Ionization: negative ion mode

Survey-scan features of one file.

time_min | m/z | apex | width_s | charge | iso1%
4.90 | 500.961 | 4.1e1 | 7 | - | -
4.90 | 835.000 | 3.5e1 | 6 | 1 | 70
4.90 | 456.000 | 3.5e1 | 4 | - | -
4.90 | 158.896 | 2.8e1 | 13 | - | -
4.90 | 499.953 | 1.9e1 | 9 | - | -
4.93 | 619.062 | 6.5e1 | 7 | - | -
4.93 | 790.997 | 5.9e1 | 6 | - | -
4.93 | 719.057 | 5.2e1 | 8 | - | -
4.93 | 257.898 | 2.8e1 | 9 | - | -
4.93 | 254.897 | 2.4e1 | 7 | - | -
4.95 | 339.068 | 1.6e3 | 5 | - | -
4.95 | 115.003 | 2.0e2 | 4 | - | -
4.95 | 164.047 | 1.7e2 | 9 | - | -
4.95 | 1133.076 | 1.5e2 | 6 | - | -
4.95 | 179.071 | 1.5e2 | 4 | - | -
4.95 | 1129.071 | 1.0e2 | 4 | - | -
4.95 | 1132.086 | 9.3e1 | 5 | - | -
4.95 | 862.955 | 6.8e1 | 5 | - | -
4.95 | 621.052 | 3.7e1 | 3 | - | -
4.95 | 498.951 | 2.5e1 | 10 | - | -
4.97 | 133.012 | 5.3e2 | 10 | - | -
4.97 | 394.999 | 6.4e1 | 7 | - | -
4.97 | 397.000 | 6.1e1 | 4 | - | -
5.00 | 494.080 | 4.0e2 | 3 | - | -
5.02 | 164.896 | 4.1e1 | 24 | - | -
5.02 | 146.898 | 3.3e1 | 14 | - | -
5.05 | 505.134 | 8.2e1 | 6 | - | -
5.07 | 389.123 | 1.1e2 | 7 | - | -
5.08 | 246.938 | 2.1e1 | 15 | - | -
5.08 | 143.899 | 2.0e1 | 6 | - | -
5.08 | 137.010 | 1.9e1 | 11 | - | -
5.10 | 416.106 | 3.7e2 | 3 | - | -
5.19 | 250.949 | 2.6e1 | 6 | - | -
5.22 | 143.902 | 2.2e1 | 15 | - | -
5.22 | 190.887 | 1.8e1 | 15 | - | -
5.27 | 462.091 | 1.7e3 | 4 | 1 | 23
5.27 | 479.092 | 1.4e2 | 3 | - | -
5.27 | 480.088 | 1.3e2 | 4 | - | -
5.27 | 304.794 | 2.9e1 | 11 | - | -
5.29 | 420.137 | 2.8e1 | 3 | - | -
5.32 | 837.316 | 4.4e1 | 5 | - | -
5.41 | 591.173 | 4.7e2 | 5 | 1 | 37
5.42 | 144.897 | 3.4e1 | 57 | - | -
5.46 | 304.786 | 2.1e1 | 29 | - | -
5.46 | 142.896 | 2.0e1 | 26 | - | -
5.49 | 302.786 | 1.9e1 | 6 | - | -
5.51 | 419.136 | 2.6e1 | 7 | - | -
5.51 | 535.314 | 2.4e1 | 9 | - | -
5.53 | 161.895 | 4.1e1 | 27 | - | -
5.54 | 116.928 | 2.9e1 | 60 | - | -
5.54 | 143.897 | 2.2e1 | 35 | - | -
5.58 | 492.107 | 2.0e1 | 8 | - | -
5.58 | 148.900 | 1.8e1 | 13 | - | -
5.59 | 250.943 | 2.5e1 | 23 | - | -
5.59 | 145.899 | 2.1e1 | 26 | - | -
5.65 | 164.894 | 4.6e1 | 16 | - | -
5.68 | 521.335 | 2.0e1 | 7 | - | -
5.71 | 592.182 | 4.1e1 | 7 | - | -
5.71 | 302.784 | 2.0e1 | 16 | - | -
5.73 | 591.171 | 1.3e2 | 5 | - | -
5.73 | 146.898 | 3.6e1 | 40 | - | -
5.73 | 693.099 | 2.1e1 | 5 | - | -
5.85 | 492.110 | 2.2e1 | 5 | - | -
5.85 | 143.901 | 2.0e1 | 7 | - | -
5.87 | 142.898 | 2.1e1 | 20 | - | -
5.92 | 304.787 | 2.2e1 | 15 | - | -
5.93 | 519.321 | 3.9e1 | 6 | - | -
5.93 | 521.327 | 2.7e1 | 14 | - | -
5.93 | 430.123 | 2.7e1 | 5 | - | -
5.95 | 148.901 | 2.1e1 | 13 | - | -
6.00 | 476.102 | 3.4e3 | 7 | - | -
6.00 | 477.113 | 1.1e3 | 5 | - | -
6.00 | 492.104 | 1.0e3 | 5 | 1 | 23
6.00 | 478.109 | 9.9e2 | 5 | - | -
6.00 | 578.036 | 1.4e2 | 5 | - | -
6.00 | 532.033 | 1.1e2 | 4 | - | -
6.00 | 487.125 | 1.0e2 | 6 | - | -
6.00 | 580.032 | 8.5e1 | 7 | - | -
6.00 | 534.031 | 7.1e1 | 5 | - | -
6.00 | 371.114 | 5.7e1 | 4 | - | -
6.00 | 603.990 | 5.0e1 | 4 | - | -
6.00 | 575.030 | 4.9e1 | 4 | - | -
6.02 | 115.920 | 2.4e1 | 56 | - | -
6.04 | 248.939 | 2.8e1 | 69 | - | -
6.05 | 143.897 | 2.8e1 | 27 | - | -
6.05 | 140.900 | 2.4e1 | 44 | - | -
6.16 | 156.895 | 5.5e1 | 232 | - | -
6.16 | 145.898 | 2.1e1 | 22 | - | -
6.17 | 146.898 | 4.3e1 | 27 | - | -
6.21 | 164.896 | 4.8e1 | 178 | - | -
6.22 | 250.945 | 2.3e1 | 45 | - | -
6.27 | 162.893 | 9.8e1 | 298 | - | -
6.27 | 519.319 | 4.1e1 | 6 | - | -
6.27 | 304.786 | 2.1e1 | 12 | - | -
6.31 | 246.940 | 2.2e1 | 6 | - | -
6.36 | 179.109 | 6.9e1 | 5 | - | -
6.36 | 643.113 | 3.3e1 | 5 | - | -
6.36 | 453.218 | 3.0e1 | 5 | - | -
6.36 | 339.109 | 3.0e1 | 5 | - | -
6.36 | 137.008 | 2.6e1 | 12 | - | -
6.38 | 248.941 | 2.6e1 | 34 | - | -
6.39 | 161.894 | 5.3e1 | 36 | - | -
6.48 | 146.897 | 3.0e1 | 8 | - | -
6.51 | 160.892 | 6.3e1 | 82 | - | -
6.51 | 143.901 | 2.5e1 | 24 | - | -
6.51 | 140.899 | 2.4e1 | 21 | - | -
6.51 | 144.900 | 2.2e1 | 13 | - | -
6.51 | 302.787 | 2.1e1 | 6 | - | -
6.58 | 148.903 | 2.1e1 | 20 | - | -
6.58 | 603.336 | 1.8e1 | 6 | - | -
6.60 | 190.890 | 2.1e1 | 5 | - | -
6.61 | 179.108 | 2.1e1 | 6 | - | -
6.73 | 146.900 | 4.2e1 | 34 | - | -
6.80 | 148.904 | 2.1e1 | 6 | - | -
6.82 | 158.893 | 4.5e1 | 148 | - | -
6.82 | 143.899 | 2.6e1 | 20 | - | -
6.84 | 161.894 | 4.7e1 | 64 | - | -
6.84 | 444.138 | 4.6e1 | 8 | - | -
6.89 | 140.902 | 1.8e1 | 15 | - | -
6.94 | 160.892 | 5.9e1 | 45 | - | -
7.02 | 140.899 | 2.0e1 | 42 | - | -
7.06 | 159.894 | 6.0e1 | 384 | - | -
7.06 | 102.949 | 2.1e1 | 17 | - | -
7.13 | 305.790 | 1.9e1 | 8 | - | -
7.14 | 143.897 | 2.1e1 | 7 | - | -
7.18 | 146.898 | 3.3e1 | 8 | - | -
7.18 | 306.786 | 1.9e1 | 14 | - | -
7.21 | 250.944 | 2.1e1 | 21 | - | -
7.26 | 144.893 | 2.0e1 | 8 | - | -
7.28 | 145.900 | 2.0e1 | 44 | - | -
7.43 | 148.901 | 2.2e1 | 18 | - | -
7.58 | 160.893 | 6.3e1 | 81 | - | -
7.75 | 302.790 | 1.9e1 | 7 | - | -
7.79 | 144.898 | 2.8e1 | 55 | - | -
7.81 | 246.934 | 1.9e1 | 10 | - | -
7.86 | 144.896 | 2.3e1 | 15 | - | -
7.92 | 146.899 | 4.8e1 | 48 | - | -
7.94 | 145.899 | 2.1e1 | 21 | - | -
7.99 | 137.009 | 2.2e1 | 7 | - | -
8.01 | 144.901 | 2.5e1 | 7 | - | -
8.15 | 161.894 | 4.3e1 | 124 | - | -
8.26 | 143.899 | 2.6e1 | 100 | - | -
8.43 | 158.895 | 3.1e1 | 12 | - | -
8.50 | 344.858 | 2.0e1 | 11 | - | -
8.52 | 148.899 | 1.8e1 | 14 | - | -
8.54 | 158.891 | 3.2e1 | 28 | - | -
8.66 | 159.893 | 5.8e1 | 78 | - | -
8.69 | 146.899 | 3.7e1 | 80 | - | -
8.69 | 148.903 | 2.1e1 | 32 | - | -
8.71 | 344.856 | 2.1e1 | 5 | - | -
8.89 | 344.859 | 2.2e1 | 7 | - | -
8.93 | 164.895 | 3.7e1 | 35 | - | -
8.94 | 140.901 | 2.2e1 | 32 | - | -
8.94 | 117.928 | 1.8e1 | 13 | - | -
8.98 | 100.933 | 2.0e1 | 16 | - | -
9.03 | 160.894 | 5.5e1 | 45 | - | -
9.03 | 158.894 | 3.6e1 | 71 | - | -
9.03 | 526.087 | 2.9e1 | 12 | - | -
9.06 | 530.087 | 1.1e2 | 10 | - | -
9.06 | 635.014 | 5.4e1 | 6 | - | -
9.06 | 637.012 | 4.7e1 | 9 | - | -
9.18 | 293.175 | 3.6e1 | 10 | - | -
9.22 | 236.107 | 2.2e1 | 10 | - | -
9.49 | 162.893 | 6.5e1 | 129 | - | -
9.57 | 144.899 | 2.6e1 | 26 | - | -
9.62 | 159.896 | 4.1e1 | 12 | - | -
9.62 | 265.158 | 2.2e1 | 8 | - | -
9.71 | 117.926 | 1.9e1 | 18 | - | -
9.78 | 160.893 | 4.3e1 | 8 | - | -
9.85 | 144.900 | 2.1e1 | 29 | - | -
10.12 | 146.899 | 2.9e1 | 33 | - | -
10.13 | 160.893 | 4.3e1 | 27 | - | -
10.15 | 158.892 | 2.7e1 | 6 | - | -
10.17 | 143.900 | 2.2e1 | 13 | - | -
10.27 | 100.934 | 2.4e1 | 41 | - | -
10.29 | 161.893 | 3.1e1 | 40 | - | -
10.32 | 158.893 | 3.0e1 | 13 | - | -
10.42 | 164.895 | 3.1e1 | 73 | - | -
10.46 | 144.900 | 2.4e1 | 5 | - | -
10.56 | 160.892 | 4.2e1 | 28 | - | -
10.56 | 144.897 | 2.2e1 | 26 | - | -
10.59 | 161.897 | 2.1e1 | 19 | - | -
10.64 | 115.920 | 5.6e1 | 107 | - | -
10.64 | 418.977 | 2.0e1 | 6 | - | -
10.70 | 146.899 | 2.5e1 | 11 | - | -
10.70 | 158.892 | 2.3e1 | 18 | - | -
10.81 | 164.897 | 2.4e1 | 15 | - | -
10.92 | 146.902 | 2.2e1 | 10 | - | -
10.95 | 158.892 | 2.0e1 | 24 | - | -
10.97 | 164.896 | 2.8e1 | 6 | - | -
11.00 | 160.893 | 3.2e1 | 12 | - | -
11.02 | 137.009 | 1.9e1 | 48 | - | -
11.27 | 164.896 | 2.1e1 | 7 | - | -
11.36 | 265.150 | 1.9e1 | 17 | - | -
11.38 | 156.892 | 2.7e1 | 6 | - | -
11.39 | 112.986 | 2.0e1 | 54 | - | -
11.41 | 158.893 | 2.2e1 | 14 | - | -
11.41 | 144.899 | 1.8e1 | 10 | - | -
11.43 | 164.898 | 2.1e1 | 20 | - | -
11.44 | 117.927 | 2.7e1 | 30 | - | -
11.46 | 146.898 | 2.3e1 | 15 | - | -
11.56 | 156.897 | 2.7e1 | 23 | - | -
11.60 | 156.893 | 2.7e1 | 7 | - | -
11.61 | 174.863 | 1.8e1 | 9 | - | -
11.72 | 265.147 | 7.1e1 | 14 | - | -
11.73 | 102.939 | 1.9e1 | 10 | - | -
11.77 | 162.893 | 4.7e1 | 43 | - | -
11.77 | 144.898 | 2.6e1 | 13 | - | -
11.84 | 160.893 | 3.5e1 | 16 | - | -
11.84 | 146.898 | 1.9e1 | 8 | - | -
11.90 | 117.924 | 2.6e1 | 26 | - | -
12.01 | 137.008 | 1.9e1 | 47 | - | -
12.02 | 164.893 | 2.0e1 | 13 | - | -
12.07 | 160.895 | 2.5e1 | 13 | - | -
12.07 | 144.924 | 1.9e1 | 24 | - | -
12.36 | 160.892 | 3.6e1 | 22 | - | -
12.40 | 144.922 | 2.7e1 | 11 | - | -
12.55 | 486.288 | 3.5e1 | 17 | - | -
12.55 | 159.894 | 2.7e1 | 38 | - | -
12.55 | 164.892 | 1.9e1 | 14 | - | -
12.62 | 485.284 | 9.4e1 | 30 | - | -
12.79 | 117.928 | 1.9e1 | 48 | - | -
12.80 | 340.864 | 2.0e1 | 4 | - | -
12.86 | 486.295 | 2.6e1 | 11 | - | -
12.89 | 159.893 | 2.2e1 | 17 | - | -
12.99 | 311.170 | 3.0e1 | 15 | - | -
13.23 | 518.966 | 3.2e1 | 17 | - | -
13.25 | 162.893 | 3.9e1 | 52 | - | -
13.25 | 518.972 | 2.7e1 | 10 | - | -
13.30 | 160.895 | 2.0e1 | 6 | - | -
13.35 | 117.927 | 1.9e1 | 14 | - | -
13.38 | 112.986 | 2.0e1 | 36 | - | -
13.40 | 309.175 | 3.1e1 | 22 | 1 | 26
13.40 | 160.891 | 2.2e1 | 21 | - | -
13.62 | 144.922 | 2.3e1 | 33 | - | -
13.79 | 117.928 | 2.6e1 | 13 | - | -
13.84 | 156.896 | 1.9e1 | 27 | - | -
13.86 | 485.284 | 2.0e1 | 9 | - | -
13.89 | 144.924 | 2.1e1 | 7 | - | -
13.99 | 117.928 | 2.3e1 | 36 | - | -
14.25 | 144.924 | 2.3e1 | 50 | - | -
14.30 | 485.291 | 1.8e1 | 5 | - | -
14.51 | 713.181 | 2.8e1 | 15 | - | -
14.52 | 117.925 | 1.9e1 | 12 | - | -
14.81 | 353.200 | 2.7e1 | 15 | - | -
14.95 | 926.259 | 2.5e1 | 5 | - | -
15.00 | 926.243 | 2.6e1 | 7 | - | -
15.07 | 162.892 | 2.7e1 | 9 | - | -
15.10 | 159.891 | 2.1e1 | 9 | - | -
15.12 | 353.211 | 1.9e1 | 8 | - | -
15.17 | 117.929 | 4.8e1 | 7 | - | -
15.17 | 114.936 | 2.3e1 | 53 | - | -
15.19 | 162.896 | 2.4e1 | 17 | - | -
15.20 | 713.176 | 5.3e1 | 12 | - | -
15.22 | 160.892 | 2.1e1 | 21 | - | -
15.27 | 118.927 | 1.8e1 | 13 | - | -
15.29 | 457.315 | 4.2e1 | 7 | - | -
15.29 | 637.140 | 2.0e1 | 11 | - | -
15.32 | 714.181 | 2.8e1 | 5 | - | -
15.36 | 162.893 | 2.5e1 | 18 | - | -
15.37 | 927.241 | 2.1e1 | 13 | - | -
15.39 | 1002.271 | 1.8e1 | 4 | - | -
15.41 | 485.280 | 2.6e1 | 13 | - | -
15.42 | 116.926 | 2.5e2 | 142 | - | -
15.44 | 118.930 | 2.0e1 | 16 | - | -
15.46 | 1001.257 | 2.3e1 | 13 | - | -
15.51 | 926.226 | 5.3e1 | 10 | - | -
15.58 | 925.235 | 9.4e1 | 57 | - | -
15.58 | 160.893 | 2.1e1 | 8 | - | -
15.59 | 325.184 | 2.4e1 | 13 | - | -
15.59 | 613.404 | 2.3e1 | 6 | - | -
15.59 | 1002.269 | 2.1e1 | 13 | - | -
15.61 | 146.899 | 2.1e1 | 18 | - | -
15.63 | 117.926 | 6.4e1 | 92 | - | -
15.63 | 713.185 | 6.3e1 | 38 | - | -
15.63 | 160.895 | 2.0e1 | 18 | - | -
15.70 | 162.895 | 2.1e1 | 16 | - | -
15.75 | 789.214 | 2.1e1 | 16 | - | -
15.78 | 613.392 | 1.9e1 | 7 | - | -
15.80 | 182.987 | 2.3e1 | 23 | - | -
15.81 | 325.184 | 2.5e1 | 20 | - | -
15.87 | 134.895 | 2.2e1 | 17 | - | -
15.90 | 926.234 | 6.1e1 | 36 | - | -
15.92 | 485.285 | 2.6e1 | 18 | - | -
15.93 | 325.189 | 2.6e1 | 17 | - | -
15.98 | 714.183 | 2.8e1 | 18 | - | -
16.00 | 101.933 | 2.3e1 | 22 | - | -
16.00 | 118.928 | 2.1e1 | 34 | - | -
16.05 | 113.926 | 3.7e1 | 18 | - | -
16.14 | 144.923 | 2.2e1 | 34 | - | -
16.21 | 927.234 | 2.2e1 | 12 | - | -
16.27 | 101.933 | 3.4e1 | 33 | - | -
16.27 | 325.179 | 2.1e1 | 5 | - | -
16.34 | 134.896 | 2.3e1 | 17 | - | -
16.34 | 199.854 | 2.2e1 | 11 | - | -
16.38 | 200.858 | 8.1e1 | 33 | - | -
16.43 | 113.927 | 5.0e1 | 79 | - | -
16.49 | 116.094 | 1.9e1 | 17 | - | -
16.51 | 101.934 | 3.0e1 | 9 | - | -
16.56 | 115.918 | 4.3e2 | 148 | - | -
16.56 | 199.851 | 2.4e1 | 31 | - | -
16.56 | 383.708 | 1.8e1 | 15 | - | -
16.58 | 116.189 | 3.5e1 | 31 | - | -
16.58 | 101.932 | 3.2e1 | 23 | - | -
16.58 | 925.241 | 2.0e1 | 13 | - | -
16.63 | 182.990 | 6.2e1 | 33 | - | -
16.72 | 100.933 | 1.7e2 | 116 | - | -
16.89 | 201.858 | 1.8e1 | 10 | - | -
16.90 | 117.921 | 3.7e1 | 6 | - | -
17.04 | 182.988 | 7.2e1 | 66 | - | -
17.07 | 101.933 | 2.9e1 | 24 | - | -
17.09 | 200.858 | 6.7e1 | 33 | 1 | 23
17.09 | 116.190 | 2.0e1 | 23 | - | -
17.11 | 144.924 | 2.3e1 | 15 | - | -
17.12 | 117.924 | 5.0e1 | 34 | - | -
17.14 | 293.184 | 3.8e1 | 8 | 1 | 32
17.14 | 199.852 | 2.2e1 | 22 | - | -
17.24 | 201.858 | 2.0e1 | 8 | - | -
17.26 | 293.178 | 5.2e1 | 17 | - | -
17.31 | 200.860 | 4.9e1 | 8 | - | -
17.46 | 293.180 | 5.1e1 | 12 | 1 | 24
17.48 | 200.858 | 3.4e1 | 11 | - | -
17.62 | 113.927 | 3.2e1 | 18 | - | -
17.62 | 485.288 | 1.8e1 | 8 | - | -
17.63 | 101.933 | 1.9e1 | 16 | - | -
17.69 | 452.921 | 5.9e1 | 9 | - | -
17.69 | 158.910 | 3.3e1 | 6 | - | -
17.70 | 112.985 | 2.5e2 | 93 | 1 | 5
17.70 | 520.907 | 6.9e1 | 7 | - | -
17.70 | 588.903 | 5.6e1 | 9 | - | -
17.70 | 129.978 | 2.6e1 | 10 | - | -
17.70 | 762.849 | 2.5e1 | 5 | - | -
17.70 | 490.906 | 1.8e1 | 8 | - | -
17.72 | 248.961 | 1.1e2 | 7 | - | -
17.72 | 316.949 | 9.8e1 | 8 | - | -
17.72 | 452.928 | 5.6e1 | 7 | - | -
17.72 | 180.973 | 2.7e1 | 8 | - | -
17.72 | 792.863 | 2.1e1 | 9 | - | -
17.72 | 713.180 | 2.1e1 | 9 | - | -
17.75 | 160.912 | 2.9e1 | 8 | - | -
17.84 | 187.942 | 3.6e1 | 5 | - | -
17.87 | 274.861 | 6.2e1 | 14 | - | -
17.87 | 457.785 | 3.6e1 | 8 | - | -
17.89 | 103.920 | 4.8e1 | 13 | - | -
17.89 | 558.698 | 3.5e1 | 8 | - | -
17.89 | 560.706 | 2.7e1 | 4 | - | -
17.91 | 642.646 | 4.6e1 | 5 | - | -
17.91 | 303.863 | 2.8e1 | 6 | - | -
17.91 | 392.791 | 2.6e1 | 5 | - | -
17.92 | 537.724 | 5.9e1 | 9 | - | -
17.92 | 644.635 | 4.2e1 | 8 | - | -
17.92 | 652.648 | 3.4e1 | 7 | - | -
17.92 | 742.559 | 3.3e1 | 6 | - | -
17.92 | 387.793 | 3.0e1 | 7 | - | -
17.92 | 603.714 | 3.0e1 | 10 | - | -
17.94 | 190.928 | 1.5e2 | 12 | - | -
17.94 | 307.857 | 1.4e2 | 11 | - | -
17.94 | 615.710 | 9.5e1 | 10 | - | -
17.94 | 541.711 | 8.1e1 | 8 | - | -
17.94 | 217.862 | 7.3e1 | 13 | - | -
17.94 | 658.647 | 5.8e1 | 10 | - | -
17.94 | 654.644 | 5.8e1 | 7 | - | -
17.94 | 687.631 | 5.8e1 | 6 | - | -
17.94 | 340.853 | 2.6e1 | 5 | - | -
17.94 | 823.487 | 2.5e1 | 5 | - | -
17.96 | 352.854 | 2.8e2 | 9 | - | -
17.96 | 146.938 | 1.5e2 | 13 | - | -
17.96 | 469.783 | 1.2e2 | 8 | - | -
17.96 | 102.949 | 1.1e2 | 11 | - | -
17.96 | 453.787 | 7.1e1 | 10 | - | -
17.96 | 218.867 | 5.9e1 | 11 | - | -
17.96 | 689.623 | 5.8e1 | 11 | - | -
17.96 | 391.783 | 5.3e1 | 6 | - | -
17.96 | 538.703 | 4.3e1 | 7 | - | -
17.96 | 656.645 | 4.1e1 | 10 | - | -
17.96 | 508.709 | 3.5e1 | 5 | - | -
17.96 | 681.612 | 3.3e1 | 11 | - | -
17.96 | 725.571 | 2.9e1 | 10 | - | -
17.96 | 190.882 | 2.2e1 | 8 | - | -
17.96 | 408.780 | 2.1e1 | 11 | - | -
17.97 | 469.777 | 1.1e2 | 12 | - | -
17.97 | 262.858 | 6.7e1 | 9 | - | -
17.97 | 730.558 | 3.9e1 | 10 | - | -
17.97 | 609.644 | 3.8e1 | 8 | - | -
17.97 | 732.586 | 3.5e1 | 9 | - | -
17.97 | 727.553 | 2.3e1 | 14 | - | -
17.97 | 752.562 | 1.9e1 | 6 | - | -
17.99 | 336.860 | 6.3e1 | 12 | - | -
17.99 | 235.927 | 4.6e1 | 12 | - | -
17.99 | 395.783 | 3.1e1 | 8 | - | -
18.01 | 759.538 | 4.7e1 | 8 | - | -
18.01 | 876.452 | 2.1e1 | 5 | - | -
18.03 | 418.747 | 5.1e1 | 7 | - | -
18.03 | 350.861 | 3.8e1 | 7 | - | -
18.03 | 666.565 | 2.0e1 | 11 | - | -
18.04 | 451.698 | 4.6e1 | 7 | - | -
18.04 | 712.572 | 4.5e1 | 7 | - | -
18.04 | 423.751 | 3.7e1 | 16 | - | -
18.04 | 426.753 | 3.5e1 | 10 | - | -
18.04 | 333.757 | 2.8e1 | 12 | - | -
